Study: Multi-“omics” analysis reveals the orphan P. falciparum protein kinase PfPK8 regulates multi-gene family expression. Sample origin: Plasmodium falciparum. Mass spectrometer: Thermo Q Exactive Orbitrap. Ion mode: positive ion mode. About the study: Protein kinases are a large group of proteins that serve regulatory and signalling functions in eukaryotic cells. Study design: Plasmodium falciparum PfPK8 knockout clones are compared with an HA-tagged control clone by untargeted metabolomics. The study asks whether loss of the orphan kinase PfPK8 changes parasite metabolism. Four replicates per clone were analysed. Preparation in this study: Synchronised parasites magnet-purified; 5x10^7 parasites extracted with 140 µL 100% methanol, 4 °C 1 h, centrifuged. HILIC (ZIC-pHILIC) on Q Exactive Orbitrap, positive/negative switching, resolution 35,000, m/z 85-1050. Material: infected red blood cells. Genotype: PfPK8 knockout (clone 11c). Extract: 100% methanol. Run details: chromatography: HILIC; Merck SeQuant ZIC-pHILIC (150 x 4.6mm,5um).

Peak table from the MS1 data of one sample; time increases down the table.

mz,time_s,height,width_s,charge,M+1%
86.066,239,8.6e5,6,-,-
273.206,239,8.5e5,7,-,-
756.625,240,4.2e5,20,-,-
332.243,241,1.1e6,8,-,-
271.227,241,4.1e5,10,-,-
247.166,241,4.1e5,9,-,-
792.558,242,1.1e6,12,-,-
777.616,242,3.4e5,11,-,-
87.846,242,3.4e5,10,-,-
87.287,243,1.3e6,7,-,-
87.063,243,9.4e5,13,-,-
722.558,243,8.2e5,7,-,-
90.066,243,4.9e5,25,-,-
144.982,243,4.2e5,8,-,-
86.839,243,2.8e5,10,-,-
822.599,244,1.3e6,16,-,-
86.728,244,5.2e5,17,-,-
759.644,244,4.7e5,7,-,-
259.190,245,1.3e6,6,-,-
692.522,245,1.2e6,34,-,-
86.066,245,1.2e6,27,-,-
778.536,245,1.1e6,10,-,-
332.119,245,9.6e5,7,-,-
184.067,245,4.9e5,18,-,-
86.178,245,4.4e5,21,-,-
245.174,246,1.3e6,6,-,-
760.770,247,1.2e6,9,-,-
691.508,247,3.8e5,11,-,-
190.395,247,3.6e5,102,-,-
122.096,247,3.5e5,12,-,-
304.212,248,1.2e6,11,-,-
814.624,248,1.2e6,23,-,-
87.287,249,1.0e6,4,-,-
732.622,250,4.7e5,9,-,-
227.164,250,4.0e5,6,-,-
224.063,250,3.4e5,16,-,-
752.561,251,8.2e5,9,-,-
802.630,251,4.1e5,12,-,-
85.842,251,4.0e5,20,-,-
262.165,251,3.7e5,7,-,-
225.060,251,3.7e5,15,-,-
318.191,251,2.9e5,7,-,-
231.159,252,1.1e6,8,-,-
758.713,252,9.9e5,9,-,-
469.340,252,2.6e5,8,-,-
678.507,253,1.3e6,14,-,-
290.196,253,1.3e6,6,-,-
708.544,253,9.7e5,19,-,-
190.269,253,4.1e5,28,-,-
279.159,254,1.0e6,4,-,-
778.596,254,9.3e5,11,-,-
730.711,254,8.2e5,5,-,-
617.168,254,7.5e5,6,-,-
660.860,254,4.4e5,6,-,-
714.781,255,1.2e6,5,-,-
710.336,255,9.7e5,4,-,-
693.526,255,9.4e5,5,-,-
759.645,255,4.4e5,5,-,-
616.946,255,9.1e5,6,-,-
276.728,255,3.4e5,10,-,-
700.551,256,1.2e6,9,-,-
86.952,256,9.1e5,24,-,-
636.848,256,8.9e5,7,-,-
298.274,256,7.8e5,16,-,-
637.262,256,7.4e5,7,-,-
144.982,256,3.5e5,5,-,-
636.699,257,1.2e6,6,-,-
719.450,257,1.1e6,17,-,-
713.947,257,9.5e5,11,-,-
698.036,257,7.9e5,8,-,-
756.483,257,3.8e5,7,-,-
671.314,258,1.3e6,19,-,-
621.838,258,1.1e6,6,-,-
648.037,258,9.3e5,7,-,-
774.740,258,8.3e5,6,-,-
651.858,258,7.9e5,9,-,-
750.593,258,6.5e5,6,-,-
788.770,259,1.1e6,9,-,-
626.730,259,9.2e5,8,3,122
614.691,259,9.0e5,4,-,-
631.733,260,1.3e6,7,-,-
705.110,260,1.3e6,13,3,94
631.621,260,1.2e6,7,3,100
730.464,260,1.2e6,8,-,-
217.143,260,1.1e6,11,-,-
276.180,260,1.1e6,6,-,-
666.421,260,1.0e6,12,-,-
685.322,260,1.0e6,7,-,-
665.752,260,9.2e5,7,-,-
813.509,260,8.3e5,6,-,-
724.675,260,7.5e5,16,-,-
618.792,261,1.3e6,19,-,-
628.305,261,1.3e6,24,-,-
622.061,261,1.3e6,12,-,-
714.894,261,1.2e6,19,3,88
614.890,261,1.2e6,6,-,-
701.559,261,1.1e6,11,-,-
661.528,261,1.1e6,13,-,-
627.497,261,9.5e5,20,2,115
622.172,261,9.4e5,6,-,-
798.599,261,8.4e5,6,-,-
617.279,261,6.1e5,6,-,-
636.958,262,1.3e6,11,-,-
698.240,262,1.0e6,5,-,-
645.709,263,1.2e6,6,-,-
652.596,263,1.2e6,10,-,-
725.079,263,1.1e6,6,-,-
693.734,263,1.0e6,9,-,-
1128.313,263,7.7e5,12,-,-
792.557,263,7.7e5,8,-,-
749.138,263,3.9e5,5,-,-
686.560,264,1.3e6,10,-,-
648.502,264,1.1e6,18,-,-
636.847,264,9.3e5,6,-,-
710.003,264,8.1e5,11,-,-
280.263,264,7.0e5,8,-,-
708.569,265,1.1e6,7,-,-
768.981,265,9.7e5,5,-,-
626.953,265,9.0e5,9,-,-
668.331,265,8.4e5,9,-,-
734.351,265,7.9e5,8,-,-
719.899,266,1.3e6,10,-,-
729.681,266,1.1e6,15,-,-
652.503,266,8.8e5,3,-,-
659.021,266,7.2e5,7,-,-
725.455,266,6.7e5,8,-,-
455.349,266,6.0e5,7,-,-
640.224,266,1.2e6,6,-,-
746.968,268,1.2e6,9,-,-
714.782,268,9.9e5,11,-,-
744.355,268,8.6e5,7,-,-
707.147,268,8.3e5,9,-,-
203.128,268,1.3e6,9,-,-
360.319,268,9.5e5,22,-,-
724.900,268,8.8e5,19,-,-
262.165,268,8.5e5,7,-,-
833.239,268,5.6e5,18,-,-
636.701,269,1.2e6,5,-,-
675.928,269,1.2e6,16,-,-
675.299,269,1.1e6,7,-,-
768.924,269,7.8e5,7,-,-
616.392,269,3.5e5,9,-,-
720.120,270,1.2e6,8,-,-
731.603,270,8.5e5,13,-,-
648.160,270,7.5e5,7,-,-
1202.335,270,6.4e5,8,-,-
672.226,271,1.3e6,10,-,-
779.986,271,1.2e6,6,-,-
621.951,271,1.0e6,6,-,-
636.738,271,1.0e6,9,-,-
790.995,271,8.4e5,10,-,-
620.483,271,8.3e5,6,-,-
668.422,271,7.4e5,5,-,-
184.074,271,6.1e5,43,-,-
698.442,272,1.1e6,7,-,-
618.693,272,1.0e6,10,-,-
729.903,272,9.6e5,10,-,-
907.260,272,8.8e5,6,-,-
702.642,272,8.6e5,6,-,-
667.621,272,8.6e5,11,-,-
709.892,272,8.4e5,7,3,172
807.634,272,7.0e5,8,-,-
680.930,272,6.4e5,9,-,-
128.070,272,3.3e5,25,-,-
707.046,273,1.3e6,10,-,-
720.009,273,1.2e6,7,-,-
652.412,273,9.8e5,10,-,-
695.215,273,8.2e5,10,-,-
1206.317,273,3.3e5,12,-,-
684.831,274,1.2e6,13,-,-
769.107,274,9.7e5,8,-,-
785.741,274,8.7e5,6,-,-
614.489,274,8.3e5,16,-,-
693.437,274,7.1e5,8,-,-
667.822,274,6.7e5,16,-,-
708.542,275,1.1e6,7,-,-
686.684,275,9.8e5,12,-,-
778.599,275,7.0e5,14,-,-
624.486,276,1.3e6,6,-,-
705.445,276,1.2e6,11,-,-
684.731,276,1.2e6,16,-,-
87.511,276,1.1e6,13,-,-
640.315,276,1.1e6,7,-,-
646.296,276,9.9e5,5,-,-
628.580,276,6.7e5,10,-,-
268.191,276,6.3e5,5,-,-
434.244,276,3.3e5,9,-,-
676.323,277,1.3e6,9,-,-
698.239,277,9.2e5,7,-,-
648.409,277,8.5e5,7,-,-
86.066,277,8.5e5,6,-,-
87.063,277,2.8e5,13,-,-
631.732,278,8.7e5,6,-,-
739.576,278,8.0e5,8,-,-
628.490,279,9.3e5,7,-,-
736.088,280,9.9e5,4,-,-
651.190,280,9.0e5,7,-,-
777.614,280,8.4e5,17,-,-
298.274,280,8.1e5,9,-,-
628.213,280,6.9e5,5,-,-
